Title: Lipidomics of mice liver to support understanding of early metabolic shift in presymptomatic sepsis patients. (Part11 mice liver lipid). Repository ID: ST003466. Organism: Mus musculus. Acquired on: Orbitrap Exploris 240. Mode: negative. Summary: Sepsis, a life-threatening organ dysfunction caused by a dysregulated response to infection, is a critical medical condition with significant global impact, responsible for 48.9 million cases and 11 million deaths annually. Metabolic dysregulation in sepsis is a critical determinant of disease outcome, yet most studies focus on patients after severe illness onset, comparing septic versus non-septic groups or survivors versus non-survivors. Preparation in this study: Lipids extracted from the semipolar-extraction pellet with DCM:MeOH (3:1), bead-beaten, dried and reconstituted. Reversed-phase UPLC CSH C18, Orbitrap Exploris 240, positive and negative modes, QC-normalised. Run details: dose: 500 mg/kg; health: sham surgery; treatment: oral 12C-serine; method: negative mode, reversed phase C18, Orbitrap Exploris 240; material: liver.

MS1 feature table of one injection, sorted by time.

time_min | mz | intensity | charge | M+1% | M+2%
14.91 | 707.613 | 1.4e5 | 1 | 53 | -
14.91 | 1439.194 | 1.2e5 | - | - | -
14.96 | 1302.245 | 1.1e5 | - | - | -
14.98 | 1097.201 | 1.5e5 | - | - | -
14.98 | 1100.201 | 1.0e5 | - | - | -
15.01 | 346.018 | 1.0e5 | - | - | -
15.05 | 743.139 | 2.2e5 | 1 | 65 | 49
15.05 | 1480.344 | 1.4e5 | 1 | 95 | 79
15.07 | 239.060 | 5.8e5 | - | - | -
15.07 | 313.078 | 4.4e5 | 1 | 25 | -
15.07 | 297.047 | 2.7e5 | 1 | 17 | 15
15.07 | 224.027 | 2.5e5 | - | - | -
15.07 | 225.025 | 2.0e5 | - | - | -
15.07 | 1479.345 | 9.4e4 | - | - | -
15.17 | 1421.949 | 4.8e5 | 1 | 92 | 47
15.17 | 1443.932 | 1.8e5 | 1 | 91 | 47
15.19 | 341.049 | 1.8e5 | - | - | -
15.20 | 346.018 | 1.5e5 | 1 | 12 | -
15.20 | 494.245 | 1.0e5 | 1 | 19 | -
15.20 | 219.845 | 8.9e4 | - | - | -
15.21 | 723.478 | 1.1e5 | 2 | 98 | -
15.24 | 239.060 | 4.5e5 | - | - | -
15.24 | 313.078 | 2.7e5 | 1 | 21 | 18
15.24 | 224.027 | 1.8e5 | - | - | -
15.24 | 297.047 | 1.7e5 | 1 | 22 | -
15.24 | 225.025 | 1.3e5 | - | - | -
15.28 | 1473.980 | 2.1e5 | 1 | 91 | 47
15.40 | 1423.964 | 1.6e5 | 1 | 93 | 43
15.41 | 239.060 | 2.6e5 | - | - | -
15.41 | 313.078 | 1.7e5 | 1 | 27 | -
15.41 | 297.047 | 1.2e5 | 1 | 18 | -
15.41 | 224.027 | 1.0e5 | - | - | -
15.43 | 1449.980 | 7.1e5 | 1 | 90 | 44
15.45 | 1471.962 | 2.8e5 | 1 | 81 | 44
15.57 | 223.028 | 4.8e5 | - | - | -
15.57 | 313.078 | 1.2e5 | 1 | 23 | -
15.67 | 1451.996 | 1.3e5 | 1 | 105 | 47
15.72 | 223.028 | 3.3e5 | - | - | -
15.87 | 223.028 | 2.8e5 | - | - | -
16.16 | 346.018 | 1.7e5 | - | - | -
16.41 | 493.242 | 3.7e5 | 1 | 29 | -
16.41 | 299.002 | 2.8e5 | - | - | -
16.43 | 252.997 | 9.8e4 | - | - | -
16.85 | 708.826 | 8.9e4 | - | - | -
16.86 | 377.273 | 1.9e5 | - | - | -
16.86 | 491.359 | 1.8e5 | - | - | -
16.89 | 919.708 | 1.0e5 | - | - | -
18.64 | 297.153 | 1.4e5 | - | - | -
18.68 | 228.903 | 1.1e5 | - | - | -
19.01 | 339.200 | 1.7e5 | - | - | -
19.02 | 379.156 | 9.4e4 | - | - | -
19.33 | 255.922 | 1.2e5 | - | - | -
19.66 | 296.890 | 2.0e5 | - | - | -
19.93 | 326.903 | 1.2e5 | - | - | -
20.01 | 393.171 | 1.1e5 | - | - | -
20.09 | 595.859 | 1.6e5 | - | - | -
20.12 | 568.840 | 1.8e5 | - | - | -
20.13 | 212.911 | 9.7e4 | - | - | -
20.14 | 243.953 | 9.1e4 | - | - | -
20.24 | 364.877 | 1.2e5 | - | - | -
20.27 | 462.878 | 9.9e4 | - | - | -
20.29 | 391.897 | 1.2e5 | - | - | -
20.34 | 323.909 | 1.8e5 | - | - | -
20.40 | 527.872 | 1.5e5 | - | - | -
20.45 | 401.925 | 2.4e5 | - | - | -
20.54 | 459.884 | 1.3e5 | - | - | -
20.56 | 469.913 | 2.3e5 | - | - | -
20.60 | 326.903 | 1.1e5 | - | - | -
20.61 | 265.951 | 2.9e5 | - | - | -
20.71 | 432.865 | 1.3e5 | - | - | -
20.76 | 394.890 | 1.9e5 | - | - | -
20.77 | 333.938 | 3.2e5 | - | - | -
20.77 | 299.919 | 1.5e5 | - | - | -
20.84 | 731.833 | 1.2e5 | - | - | -
20.85 | 231.932 | 2.5e5 | - | - | -
20.90 | 298.887 | 1.3e5 | - | - | -
20.94 | 394.891 | 2.8e5 | - | - | -
20.94 | 326.903 | 1.0e5 | - | - | -
20.95 | 435.894 | 2.2e5 | - | - | -
20.96 | 500.852 | 1.7e5 | - | - | -
20.96 | 444.891 | 1.7e5 | - | - | -
20.96 | 570.837 | 1.3e5 | - | - | -
20.96 | 638.824 | 1.2e5 | - | - | -
20.96 | 867.805 | 9.5e4 | - | - | -
20.97 | 306.919 | 6.4e5 | - | - | -
20.97 | 510.881 | 5.4e5 | - | - | -
20.97 | 442.894 | 5.0e5 | - | - | -
20.97 | 367.906 | 3.4e5 | 1 | 17 | -
20.97 | 605.888 | 2.7e5 | - | - | -
20.97 | 537.901 | 2.3e5 | - | - | -
20.97 | 308.916 | 2.2e5 | - | - | -
20.97 | 503.881 | 2.1e5 | - | - | -
20.97 | 673.875 | 1.9e5 | - | - | -
20.97 | 716.842 | 1.8e5 | - | - | -
20.97 | 704.814 | 1.6e5 | - | - | -
20.97 | 648.853 | 1.6e5 | - | - | -
20.97 | 663.846 | 1.5e5 | - | - | -
20.97 | 772.802 | 1.4e5 | - | - | -
20.97 | 571.868 | 1.3e5 | - | - | -
20.97 | 799.819 | 1.2e5 | - | - | -
20.97 | 502.850 | 1.1e5 | - | - | -
20.97 | 706.812 | 1.1e5 | - | - | -
20.98 | 238.932 | 5.8e5 | - | - | -
20.98 | 578.869 | 5.7e5 | - | - | -
20.98 | 714.843 | 5.2e5 | - | - | -
20.98 | 646.856 | 5.1e5 | - | - | -
20.98 | 374.906 | 4.5e5 | - | - | -
20.98 | 741.860 | 1.9e5 | - | - | -
20.98 | 580.866 | 1.9e5 | - | - | -
20.98 | 636.827 | 1.8e5 | - | - | -
20.98 | 240.929 | 1.6e5 | - | - | -
20.98 | 512.878 | 1.6e5 | - | - | -
20.98 | 376.903 | 1.4e5 | - | - | -
20.98 | 840.788 | 1.4e5 | - | - | -
20.98 | 526.854 | 1.2e5 | - | - | -
20.98 | 639.856 | 1.0e5 | - | - | -
20.98 | 379.931 | 9.1e4 | - | - | -
20.99 | 782.830 | 3.8e5 | - | - | -
20.99 | 850.818 | 3.0e5 | 1 | 18 | 38
20.99 | 918.805 | 2.0e5 | - | - | -
20.99 | 352.911 | 1.9e5 | - | - | -
20.99 | 760.836 | 1.4e5 | - | - | -
20.99 | 692.848 | 1.4e5 | - | - | -
20.99 | 556.874 | 1.3e5 | - | - | -
20.99 | 203.082 | 1.3e5 | - | - | -
20.99 | 624.861 | 1.2e5 | - | - | -
20.99 | 215.868 | 1.1e5 | - | - | -
20.99 | 908.776 | 9.8e4 | - | - | -
20.99 | 689.848 | 9.5e4 | - | - | -
20.99 | 976.762 | 9.5e4 | - | - | -
21.00 | 566.903 | 5.3e5 | 1 | 30 | 19
21.00 | 430.928 | 4.7e5 | - | - | -
21.00 | 702.877 | 4.6e5 | 1 | 30 | -
21.00 | 770.865 | 4.0e5 | 1 | 25 | -
21.00 | 249.978 | 2.8e5 | - | - | -
21.00 | 439.888 | 2.5e5 | - | - | -
21.00 | 343.995 | 2.3e5 | - | - | -
21.00 | 643.850 | 1.9e5 | - | - | -
21.00 | 507.876 | 1.8e5 | - | - | -
21.00 | 711.837 | 1.7e5 | - | - | -
21.00 | 896.810 | 1.6e5 | - | - | -
21.00 | 828.823 | 1.4e5 | - | - | -
21.00 | 779.824 | 1.3e5 | - | - | -
21.00 | 1054.778 | 1.3e5 | - | - | -
21.00 | 983.788 | 1.2e5 | 1 | 54 | -
21.00 | 898.805 | 1.1e5 | - | - | -
21.00 | 1028.770 | 1.1e5 | - | - | -
21.00 | 227.894 | 1.0e5 | - | - | -
21.00 | 1080.784 | 1.0e5 | - | - | -
21.00 | 1004.771 | 9.4e4 | - | - | -
21.00 | 488.887 | 9.2e4 | - | - | -
21.00 | 914.790 | 9.1e4 | - | - | -
21.01 | 235.926 | 6.6e5 | - | - | -
21.01 | 634.890 | 5.2e5 | 1 | 25 | 19
21.01 | 808.834 | 4.6e5 | - | - | -
21.01 | 498.915 | 4.5e5 | 1 | 29 | 12
21.01 | 876.821 | 4.4e5 | 1 | 31 | 20
21.01 | 928.836 | 4.3e5 | 1 | 18 | -
21.01 | 203.087 | 3.8e5 | - | - | -
21.01 | 371.901 | 3.7e5 | - | - | -
21.01 | 996.822 | 3.3e5 | - | - | -
21.01 | 838.852 | 2.6e5 | 1 | 32 | -
21.01 | 225.897 | 2.4e5 | - | - | -
21.01 | 986.793 | 2.0e5 | - | - | -
21.01 | 906.839 | 2.0e5 | - | - | -
21.01 | 847.811 | 1.9e5 | - | - | -
21.01 | 1012.798 | 1.9e5 | 1 | 42 | -
21.01 | 575.864 | 1.9e5 | - | - | -
21.01 | 809.847 | 1.8e5 | - | - | -
21.01 | 332.922 | 1.4e5 | - | - | -
21.01 | 1070.761 | 1.4e5 | - | - | -
21.01 | 1058.793 | 1.4e5 | - | - | -
21.01 | 784.830 | 1.4e5 | - | - | -
21.01 | 201.071 | 1.3e5 | - | - | -
21.01 | 1148.770 | 1.3e5 | - | - | -
21.01 | 974.828 | 1.3e5 | - | - | -
21.01 | 296.951 | 1.3e5 | - | - | -
21.01 | 203.074 | 1.3e5 | - | - | -
21.01 | 1006.778 | 1.2e5 | - | - | -
21.01 | 402.885 | 1.1e5 | - | - | -
21.01 | 688.834 | 1.1e5 | - | - | -
21.01 | 900.822 | 1.1e5 | - | - | -
21.01 | 1138.750 | 1.1e5 | - | - | -
21.01 | 707.844 | 1.0e5 | - | - | -
21.01 | 920.805 | 1.0e5 | - | - | -
21.01 | 420.841 | 9.8e4 | - | - | -
21.01 | 863.786 | 9.5e4 | - | - | -
21.01 | 612.895 | 8.9e4 | - | - | -
21.02 | 604.871 | 6.7e5 | - | - | -
21.02 | 672.858 | 6.6e5 | - | - | -
21.02 | 860.848 | 6.2e5 | 1 | 17 | -
21.02 | 536.884 | 6.1e5 | - | - | -
21.02 | 718.854 | 5.9e5 | 1 | 25 | 9
21.02 | 740.846 | 5.8e5 | - | - | -
21.02 | 468.897 | 4.0e5 | - | - | -
21.02 | 854.829 | 3.7e5 | 1 | 30 | 15
21.02 | 944.809 | 3.0e5 | 1 | 32 | 35
21.02 | 866.796 | 2.3e5 | - | - | -
21.02 | 400.909 | 2.2e5 | - | - | -
21.02 | 730.822 | 2.1e5 | - | - | -
